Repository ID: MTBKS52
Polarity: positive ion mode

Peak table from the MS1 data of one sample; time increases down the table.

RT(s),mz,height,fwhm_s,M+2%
1029,686.601,5.3e1,5,-
1029,534.464,5.3e1,4,-
1029,584.555,4.7e1,3,-
1029,563.490,4.5e1,10,-
1029,539.494,4.4e1,10,-
1029,669.565,4.3e1,3,-
1029,570.542,3.9e1,11,-
1029,182.187,3.9e1,16,-
1029,102.134,2.9e1,7,-
1029,507.432,2.4e1,6,-
1029,621.552,7.4e1,8,-
1029,651.597,5.8e1,11,-
1029,719.642,3.4e1,4,-
1029,528.506,3.2e1,10,-
1029,545.427,3.1e1,5,-
1029,498.464,2.9e1,10,-
1029,753.631,1.9e1,4,-
1029,495.418,1.7e1,6,-
1029,468.416,1.4e1,5,-
1030,562.485,7.4e1,29,-
1030,602.512,6.6e1,4,-
1030,696.584,4.5e1,5,-
1030,641.532,3.7e1,6,-
1030,710.599,3.7e1,5,-
1030,860.527,2.5e1,8,-
1030,599.589,1.5e1,2,-
1030,491.400,1.5e1,4,-
1030,588.503,6.7e1,10,-
1030,548.479,6.6e1,21,-
1030,663.592,6.1e1,7,-
1030,520.451,4.7e1,10,-
1030,401.911,2.8e1,13,-
1030,531.352,2.6e1,3,-
1030,639.479,1.5e1,3,-
1031,656.546,5.5e1,3,-
1031,659.558,4.8e1,6,-
1031,687.588,4.8e1,8,-
1031,229.132,3.6e1,8,-
1031,701.628,2.8e1,10,-
1032,704.643,5.8e1,6,-
1032,537.476,4.7e1,20,-
1032,391.270,2.0e1,4,-
1032,273.157,5.6e1,21,-
1032,430.884,5.2e1,8,-
1032,645.555,4.8e1,7,-
1032,102.097,2.6e1,8,-
1032,103.961,1.9e1,16,-
1032,197.970,1.9e1,3,-
1033,628.531,6.0e1,10,-
1033,591.508,5.9e1,8,-
1033,657.550,4.5e1,4,-
1033,487.332,4.5e1,12,-
1033,615.507,4.2e1,6,-
1033,469.905,3.9e1,4,-
1033,693.639,3.9e1,3,-
1033,583.544,3.8e1,3,-
1033,549.478,3.8e1,9,-
1033,556.536,3.7e1,4,-
1033,511.460,2.3e1,4,-
1033,706.627,7.8e1,5,-
1033,652.603,7.8e1,6,-
1033,568.539,7.5e1,3,-
1033,443.302,6.2e1,8,-
1033,684.588,4.7e1,11,-
1033,561.461,4.0e1,5,-
1033,484.455,3.6e1,11,-
1033,532.447,3.3e1,6,-
1033,757.607,1.6e1,5,-
1034,158.965,6.2e1,4,-
1034,694.611,5.9e1,4,-
1034,413.250,5.5e1,7,-
1034,629.525,5.0e1,6,-
1034,714.604,4.8e1,4,-
1034,698.590,4.7e1,8,-
1034,731.664,3.5e1,7,-
1034,605.854,2.5e1,7,-
1034,500.475,2.2e1,6,-
1034,236.972,1.7e1,4,-
1034,637.593,7.2e1,4,-
1034,517.402,1.9e1,4,-
1034,556.426,1.5e1,3,-
1035,664.602,7.9e1,3,-
1035,524.474,6.3e1,20,-
1035,684.569,4.4e1,5,-
1035,520.451,3.8e1,4,-
1035,726.614,3.0e1,3,-
1035,688.599,7.6e1,17,-
1035,554.523,6.6e1,13,-
1035,422.308,4.1e1,4,-
1035,549.467,3.9e1,3,-
1035,557.437,2.4e1,4,-
1036,579.517,6.2e1,17,-
1036,510.461,4.4e1,3,-
1036,627.505,3.8e1,7,-
1036,518.428,2.4e1,4,-
1036,623.573,7.7e1,20,-
1036,615.513,4.7e1,7,-
1036,656.567,4.6e1,5,-
1036,614.517,4.4e1,4,-
1036,626.609,3.4e1,4,-
1036,776.661,2.6e1,4,-
1036,414.243,1.7e1,5,-
1036,513.473,1.6e1,4,-
1037,577.502,6.8e1,22,-
1037,621.562,6.7e1,5,-
1037,469.892,3.3e1,3,-
1037,339.323,3.0e1,7,-
1037,468.424,1.9e1,5,-
1037,503.393,1.9e1,4,-
1037,158.964,7.8e1,23,-
1037,616.525,7.4e1,6,-
1037,657.562,5.1e1,6,-
1037,642.544,5.0e1,6,-
1037,563.492,5.0e1,5,-
1037,685.587,3.1e1,4,-
1037,762.674,2.3e1,4,-
1037,326.858,2.1e1,5,-
1037,331.185,1.6e1,4,-
1037,508.895,1.6e1,4,-
1038,609.557,7.7e1,7,-
1038,704.627,7.1e1,12,-
1038,672.584,6.9e1,19,-
1038,522.463,5.0e1,10,-
1038,561.474,4.1e1,4,-
1038,683.569,3.3e1,5,-
1038,427.279,2.3e1,6,-
1038,571.445,2.2e1,4,-
1038,304.279,1.3e1,5,-
1038,588.500,6.8e1,21,-
1038,629.515,4.7e1,4,-
1038,677.606,4.2e1,5,-
1038,492.402,1.9e1,4,-
1039,675.586,5.7e1,9,-
1039,710.612,5.1e1,3,-
1039,229.137,3.3e1,5,-
1039,519.418,3.0e1,4,-
1039,673.568,4.5e1,3,-
1039,508.442,4.5e1,8,-
1039,724.619,4.0e1,4,-
1039,598.577,3.6e1,6,-
1039,639.608,3.3e1,7,-
1039,541.512,3.2e1,3,-
1039,304.962,3.0e1,4,-
1039,527.495,2.1e1,5,-
1040,688.616,6.0e1,6,-
1040,655.547,5.0e1,6,-
1040,681.562,4.2e1,4,-
1040,669.562,4.1e1,8,-
1040,527.379,1.5e1,4,-
1040,568.533,7.5e1,5,-
1040,621.557,6.5e1,5,-
1040,631.531,6.4e1,17,-
1040,589.498,6.1e1,8,-
1040,553.503,5.3e1,18,-
1040,671.558,4.8e1,6,-
1040,586.483,4.7e1,6,-
1040,570.556,3.9e1,6,-
1040,535.454,3.7e1,9,-
1040,470.423,1.4e1,5,-
1040,440.913,1.3e1,3,-
1041,700.601,6.0e1,5,-
1041,670.571,5.5e1,19,-
1041,560.470,5.8e1,11,-
1041,714.619,5.2e1,9,-
1041,656.558,5.0e1,5,-
1041,563.485,4.5e1,10,-
1041,520.452,3.5e1,4,-
1041,525.491,3.3e1,4,-
1041,741.634,2.6e1,4,-
1041,506.426,2.6e1,6,-
1041,422.311,1.8e1,8,-
1042,583.551,5.1e1,8,-
1042,756.646,2.6e1,7,-
1042,639.495,2.4e1,5,-
1042,526.487,4.8e1,11,-
1042,744.642,4.4e1,5,-
1042,572.470,3.9e1,2,-
1042,512.482,3.9e1,12,-
1042,726.620,3.3e1,6,-
1042,521.446,2.6e1,8,-
1042,750.446,2.2e1,4,-
1042,537.874,2.1e1,4,-
1043,430.890,5.9e1,10,-
1043,587.471,4.7e1,7,-
1043,530.436,2.5e1,8,-
1043,702.807,2.3e1,3,-
1043,816.534,2.3e1,5,-
1043,478.404,1.7e1,5,-
1043,217.105,1.6e1,5,-
1043,574.486,6.0e1,17,-
1043,591.508,6.0e1,9,-
1043,589.499,5.4e1,6,-
1043,716.631,5.3e1,6,-
1043,663.593,5.1e1,4,-
1043,612.560,4.8e1,3,-
1043,534.460,4.6e1,5,-
1043,539.494,4.4e1,8,-
1043,546.456,4.2e1,3,-
1043,542.517,4.2e1,9,-
1043,508.447,4.1e1,4,-
